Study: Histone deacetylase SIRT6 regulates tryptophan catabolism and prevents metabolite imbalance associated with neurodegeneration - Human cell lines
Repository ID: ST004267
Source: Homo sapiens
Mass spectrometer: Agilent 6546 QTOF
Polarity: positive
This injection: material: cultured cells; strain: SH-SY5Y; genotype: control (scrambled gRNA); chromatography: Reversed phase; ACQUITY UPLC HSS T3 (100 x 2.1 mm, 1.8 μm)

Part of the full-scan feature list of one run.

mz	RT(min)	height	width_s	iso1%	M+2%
344.058	1.91	9.0e5	6	14	-
428.036	1.91	3.8e5	6	15	-
450.018	1.91	2.9e5	6	14	-
366.040	1.91	2.7e5	6	14	-
508.002	1.93	7.8e5	10	13	4
118.123	1.93	5.5e5	6	7	-
322.076	1.93	3.3e5	6	17	-
630.070	1.93	2.3e5	8	21	5
652.052	1.93	1.7e5	10	21	7
327.079	1.95	6.6e5	5	13	-
212.053	1.95	5.4e5	5	-	-
148.060	1.95	2.8e5	34	-	-
305.097	1.95	2.6e5	5	-	-
190.071	1.95	2.0e5	5	-	-
120.065	1.95	1.7e5	34	5	-
184.073	1.97	1.6e6	14	6	1
147.076	1.97	1.5e6	18	6	1
529.984	1.97	9.0e5	15	13	4
258.110	1.97	1.6e5	14	12	-
551.966	2.00	8.4e5	14	14	4
573.948	2.02	5.4e5	11	13	4
595.930	2.02	3.5e5	11	13	3
484.276	2.02	2.2e5	8	27	-
653.888	2.02	1.7e5	11	14	38
206.055	2.04	1.7e5	33	7	-
217.068	2.08	2.9e5	5	9	-
188.175	2.10	3.2e5	14	11	-
194.048	2.10	3.1e5	5	-	-
167.093	2.10	3.0e5	6	-	-
256.081	2.10	2.9e5	5	-	-
347.024	2.10	2.4e5	5	13	-
160.133	2.12	2.8e6	5	10	-
370.052	2.12	1.1e6	5	13	-
141.066	2.12	9.5e5	5	7	-
392.033	2.12	3.7e5	5	14	-
136.062	2.12	3.6e5	5	-	-
348.070	2.14	3.3e6	6	13	2
191.048	2.14	8.9e5	6	8	-
332.561	2.14	6.2e5	6	-	-
213.030	2.14	1.7e5	5	-	-
664.116	2.16	5.4e6	5	25	6
686.098	2.16	2.8e6	5	25	5
162.076	2.16	1.5e6	5	8	-
101.003	2.16	7.9e5	6	-	-
708.079	2.16	7.4e5	6	25	-
196.100	2.16	5.5e5	5	-	-
675.106	2.16	4.6e5	5	49	-
697.088	2.16	3.1e5	5	-	-
686.599	2.16	2.7e5	5	-	-
189.123	2.16	2.2e5	5	-	-
118.087	2.18	3.6e7	6	11	1
72.081	2.18	7.7e6	6	5	-
123.055	2.18	9.5e5	6	7	-
140.068	2.18	8.2e5	6	7	-
148.097	2.18	5.5e5	5	8	-
361.182	2.18	2.1e5	6	-	-
145.037	2.18	2.0e5	6	-	-
235.165	2.18	1.8e5	5	-	-
338.101	2.20	1.4e6	5	13	5
192.159	2.20	4.2e5	8	10	-
200.175	2.20	3.7e5	11	12	9
360.083	2.20	2.2e5	4	14	-
308.092	2.23	1.5e7	8	12	4
204.123	2.23	8.9e6	5	10	1
150.059	2.23	8.2e6	8	6	4
615.174	2.23	2.4e6	5	25	11
170.081	2.23	1.4e6	8	9	-
133.032	2.23	3.1e5	8	7	4
230.186	2.23	2.8e5	6	15	-
104.053	2.23	1.9e5	8	-	-
182.082	2.25	1.1e7	8	10	1
268.104	2.25	9.9e5	8	13	2
637.155	2.25	6.9e5	8	26	12
920.242	2.25	4.9e5	5	39	35
165.054	2.25	3.7e5	8	11	-
363.154	2.25	3.2e5	5	23	-
136.075	2.25	2.4e5	9	10	-
313.175	2.25	2.2e5	6	21	-
320.090	2.25	2.1e5	8	17	6
613.159	2.27	2.2e6	8	26	-
942.223	2.27	2.3e5	6	44	28
86.096	2.29	8.0e6	6	-	-
330.073	2.29	2.2e6	10	14	6
635.140	2.29	7.3e5	9	26	-
307.083	2.29	6.8e5	5	26	-
346.046	2.29	2.1e5	6	14	13
859.049	2.29	1.9e5	6	28	11
837.067	2.29	1.9e5	6	28	12
147.076	2.31	5.9e5	70	6	-
352.054	2.31	3.3e5	10	13	6
657.122	2.31	1.8e5	8	28	-
529.984	2.33	5.2e5	11	13	-
204.063	2.33	4.1e5	9	12	2
551.966	2.33	3.4e5	13	14	4
220.037	2.33	1.6e5	8	12	10
132.104	2.35	3.9e7	21	-	-
639.096	2.35	3.0e5	10	22	5
133.106	2.37	1.3e7	11	8	1
86.097	2.37	1.3e7	9	6	-
154.084	2.37	2.8e6	10	7	1
263.196	2.37	1.2e6	8	14	2
176.065	2.37	8.7e5	10	8	-
285.178	2.37	8.2e5	9	14	2
184.073	2.37	3.6e5	15	-	-
169.058	2.37	2.0e5	20	-	-
329.142	2.39	3.7e5	9	17	-
170.057	2.39	2.5e5	10	9	8
234.024	2.39	1.7e5	16	8	35
162.997	2.46	3.1e5	5	-	-
282.190	2.46	2.7e5	5	-	-
316.074	2.46	2.1e5	6	14	-
101.023	2.46	1.6e5	6	-	-
262.164	2.48	5.0e5	5	15	-
173.078	2.48	3.7e5	6	-	-
185.042	2.50	1.7e5	5	-	-
329.041	2.50	1.6e5	6	16	-
146.081	2.52	2.0e5	6	18	-
168.063	2.52	1.9e5	6	10	-
307.083	2.52	1.6e5	25	31	-
218.140	2.54	2.5e7	9	15	2
240.120	2.54	3.3e5	6	12	-
148.060	2.58	1.7e5	61	8	-
350.101	2.60	3.4e5	5	17	6
262.165	2.64	8.8e5	6	14	2
221.092	2.66	2.7e5	5	14	-
294.154	2.66	2.3e5	5	16	-
312.120	2.66	1.6e5	6	14	-
203.008	2.68	1.9e5	6	-	-
122.096	2.71	2.9e5	6	11	-
80.948	2.75	3.0e5	53	-	-
271.074	2.77	9.9e5	13	14	5
210.196	2.83	2.6e5	8	15	-
177.102	2.91	5.9e5	6	13	-
160.075	2.91	2.4e5	6	12	-
247.128	2.98	7.3e5	6	12	-
162.112	3.04	1.8e5	6	7	-
157.083	3.10	2.8e5	6	7	-
194.048	3.12	2.2e5	6	8	12
216.030	3.12	1.7e5	8	10	6
115.039	3.21	7.8e6	5	5	1
155.031	3.21	1.8e6	8	6	1
309.055	3.21	1.4e6	6	12	3
133.049	3.21	1.3e6	8	6	1
87.044	3.21	1.2e6	6	5	-
177.013	3.21	1.2e6	8	6	1
331.037	3.21	6.8e5	8	13	3
140.068	3.21	4.8e5	8	6	-
463.079	3.21	2.1e5	6	20	4
353.019	3.21	1.9e5	9	13	-
206.055	3.21	1.6e5	14	7	-
508.002	3.21	1.6e5	55	-	-
122.081	3.29	2.0e5	33	6	-
99.044	3.31	3.2e5	6	-	-
139.036	3.31	2.7e5	6	6	-
64.016	3.33	3.8e6	28	3	-
394.127	3.33	8.2e5	6	16	5
416.109	3.33	1.7e5	8	19	7
267.108	3.42	2.7e5	6	13	-
260.160	3.42	2.0e5	5	14	-
166.089	3.44	3.8e7	18	-	-
167.090	3.44	2.1e7	11	8	1
120.081	3.44	1.2e7	10	9	-
188.068	3.44	4.3e6	10	11	1
331.165	3.44	4.1e6	9	23	3
210.050	3.44	8.1e5	11	10	1
204.042	3.44	6.7e5	10	11	8
149.060	3.44	5.8e5	10	-	-
353.147	3.44	5.7e5	9	22	3
131.049	3.44	5.6e5	10	11	-
103.054	3.44	3.7e5	10	9	-
360.201	3.44	3.4e5	5	21	-
584.171	3.44	3.1e5	9	30	6
107.049	3.44	2.7e5	11	7	-
562.189	3.44	2.7e5	9	32	7
217.104	3.44	2.6e5	8	10	-
397.110	3.44	2.5e5	9	22	4
673.081	3.46	1.6e5	11	28	7
265.155	3.54	3.6e6	6	17	2
122.058	3.56	1.0e7	6	6	-
100.076	3.56	9.3e6	6	6	-
221.126	3.56	1.0e6	5	11	-
199.144	3.56	7.9e5	5	11	-
237.087	3.58	2.5e6	8	13	2
259.068	3.58	3.5e5	6	14	-
209.092	3.62	6.7e5	6	12	1
221.092	3.67	1.7e5	9	-	-
311.123	3.73	2.0e5	8	21	-
157.083	3.77	7.0e5	6	8	1
505.173	3.77	1.9e5	8	24	5
376.194	3.77	1.7e5	6	21	-
220.119	3.79	2.4e7	8	13	2
461.212	3.79	2.0e7	8	23	5
242.101	3.79	1.8e7	8	10	2
483.192	3.79	1.4e6	6	23	5
258.074	3.79	1.2e6	8	11	8
359.178	3.79	2.8e5	11	17	3
724.284	3.79	2.4e5	6	31	8
702.302	3.79	1.8e5	6	34	-
462.262	3.79	1.7e5	5	-	-
264.081	3.81	3.4e5	11	12	2
261.144	3.98	3.0e5	6	15	2
247.128	4.02	2.0e5	8	13	-
260.160	4.06	1.7e5	9	14	2
527.219	4.21	4.6e5	8	49	-
516.228	4.21	4.6e5	8	47	-
115.086	4.21	1.7e5	6	7	-
292.102	4.21	1.7e5	8	17	-
157.083	4.33	1.9e6	8	8	1
146.117	4.40	8.8e5	8	8	-
189.123	4.40	5.0e5	9	10	-
508.002	4.50	2.0e5	170	-	-
232.154	4.52	3.6e6	8	13	2
228.084	4.54	1.6e5	8	13	-
247.128	4.67	5.8e5	8	12	2
261.144	4.71	5.7e5	8	14	2
232.155	4.94	1.4e7	9	12	1
261.131	5.23	1.3e6	6	12	2
249.157	5.30	2.6e6	9	15	1
227.175	5.30	2.0e6	8	14	1
475.325	5.30	1.3e6	6	27	5
265.131	5.30	1.8e5	9	15	11
157.083	5.34	6.1e5	6	8	-
229.154	5.42	1.8e5	11	15	-
122.081	5.59	2.6e5	88	-	-
183.099	5.80	1.6e5	8	10	-
130.159	5.82	2.3e5	8	8	-
309.663	5.82	2.0e5	8	34	-
298.097	5.88	2.7e6	8	15	5
261.144	6.03	1.3e6	9	13	2
335.105	6.19	6.7e5	6	19	5
223.107	6.30	2.4e5	6	13	-
199.057	6.32	2.1e5	6	8	-
159.065	6.34	1.6e5	6	9	-
431.168	6.44	2.1e5	9	28	5
205.100	6.46	3.7e7	9	-	-
206.101	6.46	1.4e7	8	8	1
409.188	6.46	1.3e7	6	23	4
188.071	6.46	1.1e7	8	12	1
159.091	6.46	2.8e5	8	-	-
231.170	6.46	2.6e5	6	13	-
788.170	6.49	1.8e5	8	30	11
318.181	6.51	3.0e6	6	23	3
227.079	6.51	8.6e5	11	13	1
243.053	6.51	1.8e5	11	14	-
261.144	6.53	1.5e6	6	13	2
197.128	6.53	2.3e5	6	12	-
114.093	6.55	3.7e7	8	13	1
227.176	6.55	2.2e7	5	15	1
136.074	6.55	1.9e7	8	7	-
249.157	6.55	4.3e6	8	14	1
152.047	6.55	3.0e5	8	6	8
281.113	6.59	1.7e5	6	18	-
305.156	6.67	1.2e6	5	15	3
300.201	6.67	2.4e5	5	17	4
192.069	6.72	2.3e6	6	8	5
214.051	6.72	2.0e6	6	8	5
786.163	6.72	8.7e5	6	35	9
348.070	6.72	5.7e5	6	14	2
439.101	6.72	5.3e5	6	20	4
405.112	6.72	3.7e5	5	18	10
808.145	6.72	2.7e5	6	34	-
174.058	6.72	2.3e5	6	8	-
381.527	6.72	2.2e5	6	65	-
413.141	6.72	1.8e5	5	-	-
230.024	6.72	1.6e5	6	-	-
828.090	6.82	5.4e6	8	6	-
710.079	6.82	5.3e6	8	1	-
709.935	6.82	5.3e6	8	2	-
710.221	6.82	4.1e6	8	1	-
709.792	6.82	4.0e6	8	8	-
828.424	6.82	4.0e6	6	2	-
827.923	6.82	3.9e6	8	138	-
710.364	6.82	2.6e6	8	-	-
993.505	6.82	1.9e6	6	14	-
993.706	6.82	1.9e6	6	7	-
709.648	6.82	1.6e6	8	41	-
827.754	6.82	1.5e6	8	-	-
710.507	6.82	1.5e6	6	-	-
993.906	6.82	1.5e6	6	4	-
993.304	6.82	1.4e6	6	37	-
828.757	6.82	1.4e6	6	-	-
621.318	6.82	1.4e6	6	-	-
621.444	6.82	1.4e6	6	-	-
168.175	6.82	1.2e6	6	12	-
621.569	6.82	1.1e6	8	-	-
621.193	6.82	1.0e6	8	58	-
994.106	6.82	8.5e5	8	3	-
442.146	6.82	7.9e5	5	22	-
221.577	6.82	6.3e5	5	24	-
993.103	6.82	5.7e5	8	-	-
244.154	6.82	4.7e5	5	16	-
621.067	6.82	4.0e5	8	23	-
621.819	6.82	3.8e5	8	-	-
997.900	6.82	2.7e5	8	16	-
998.101	6.82	2.5e5	8	-	-
831.751	6.82	2.4e5	5	82	-
998.301	6.82	2.1e5	8	-	-
901.611	6.82	2.1e5	5	92	-
997.699	6.82	2.0e5	8	41	-
621.945	6.82	1.9e5	8	-	-
831.584	6.82	1.7e5	6	144	-
901.444	6.82	1.6e5	5	140	-
988.513	6.90	1.0e6	6	3	-
618.199	6.90	1.0e6	6	-	-
992.708	6.90	2.1e5	6	-	-
618.574	6.90	1.8e5	6	-	-
706.083	6.92	4.1e6	6	2	-
706.226	6.92	3.9e6	6	1	-
823.596	6.92	3.6e6	6	76	-
706.369	6.92	3.0e6	6	1	-
705.940	6.92	3.0e6	6	8	-
823.428	6.92	2.6e6	6	133	-
706.512	6.92	1.9e6	6	-	-
988.112	6.92	1.4e6	6	13	-
617.948	6.92	1.3e6	6	-	-
988.313	6.92	1.3e6	6	7	-
618.073	6.92	1.3e6	6	-	-
705.796	6.92	1.2e6	6	44	-
823.260	6.92	1.1e6	6	74	-
617.823	6.92	1.0e6	6	55	-
987.911	6.92	1.0e6	6	39	-
706.655	6.92	8.2e5	8	-	-
988.713	6.92	6.3e5	6	-	-
987.710	6.92	4.1e5	6	-	-
617.697	6.92	3.9e5	6	20	-
618.449	6.92	3.6e5	6	-	-
992.507	6.92	2.1e5	6	-	-
823.826	6.92	1.8e5	5	-	-
864.034	6.95	2.4e5	8	13	62
160.042	6.95	2.3e5	6	-	-
864.177	6.95	2.2e5	8	16	62
863.891	6.95	2.1e5	9	22	71
864.320	6.95	1.8e5	8	22	60
863.748	6.95	1.8e5	8	39	68
245.185	6.99	2.8e5	5	-	-
130.159	7.01	7.9e6	5	9	-
349.183	7.03	6.9e5	5	16	-
344.227	7.03	2.1e5	6	17	-
295.128	7.05	1.0e6	5	16	3
140.068	7.05	1.7e5	16	-	-
869.318	7.05	1.6e5	8	-	-
869.606	7.07	4.2e5	8	71	3
869.462	7.07	2.8e5	8	-	-
870.036	7.09	6.5e5	8	12	-
869.893	7.09	6.3e5	8	20	-
870.179	7.09	6.2e5	8	8	-
869.750	7.09	5.6e5	9	35	2
870.322	7.09	5.2e5	8	6	-
457.111	7.09	4.2e5	5	20	-
870.465	7.09	4.1e5	8	4	-
472.275	7.11	3.4e5	5	27	-
153.138	7.13	6.8e5	5	10	-
491.331	7.13	2.0e5	4	-	-
246.171	7.15	2.7e7	6	20	2
268.151	7.15	2.6e5	6	15	-
190.107	7.20	1.7e5	5	-	-
773.329	7.20	1.6e5	5	38	-
220.117	7.22	4.4e5	6	11	-
242.099	7.22	3.0e5	6	12	4
171.099	7.24	1.9e6	6	8	1
149.117	7.24	4.0e5	6	9	-
181.066	7.24	1.9e5	9	19	-
393.209	7.28	3.9e5	5	20	-
200.091	7.28	3.0e5	6	11	-
245.186	7.30	6.2e5	5	-	-
220.118	7.36	5.7e5	5	12	-
242.099	7.36	3.7e5	5	11	-
340.259	7.40	6.0e5	6	22	-
262.110	7.40	1.7e5	5	-	-
362.241	7.43	1.7e6	6	21	3
215.125	7.43	1.7e5	10	12	-
377.145	7.45	4.3e5	5	21	-
437.235	7.45	3.1e5	6	23	-
266.138	7.45	2.2e5	5	19	-
245.186	7.51	5.3e5	6	-	-
243.133	7.51	2.3e5	5	14	-
209.128	7.53	3.0e5	5	13	-
89.507	7.55	1.6e5	167	-	-
461.253	7.57	4.4e5	5	24	7
160.133	7.57	2.8e5	5	-	-
180.065	7.59	6.6e5	5	10	-
202.047	7.59	1.7e5	6	15	-
481.261	7.61	2.2e5	6	27	-
175.034	7.63	2.5e5	8	6	-
335.107	7.66	1.5e7	5	16	4
357.087	7.66	4.7e5	5	19	-
203.139	7.70	1.8e5	6	-	-
243.133	7.72	3.5e5	6	15	-
525.287	7.74	1.8e5	5	27	-
241.109	7.78	4.7e5	5	26	-
219.112	7.78	2.0e5	6	15	-
258.115	7.82	5.0e5	11	16	5
254.102	7.84	3.1e5	5	-	-
276.084	7.84	1.8e5	5	16	-
64.026	7.86	2.4e5	33	-	-
120.055	7.91	2.7e5	5	-	-
140.068	7.95	1.7e5	79	-	-
276.126	7.97	6.1e5	5	13	-
288.068	7.97	2.0e5	5	30	-
381.101	8.01	5.7e6	5	35	-
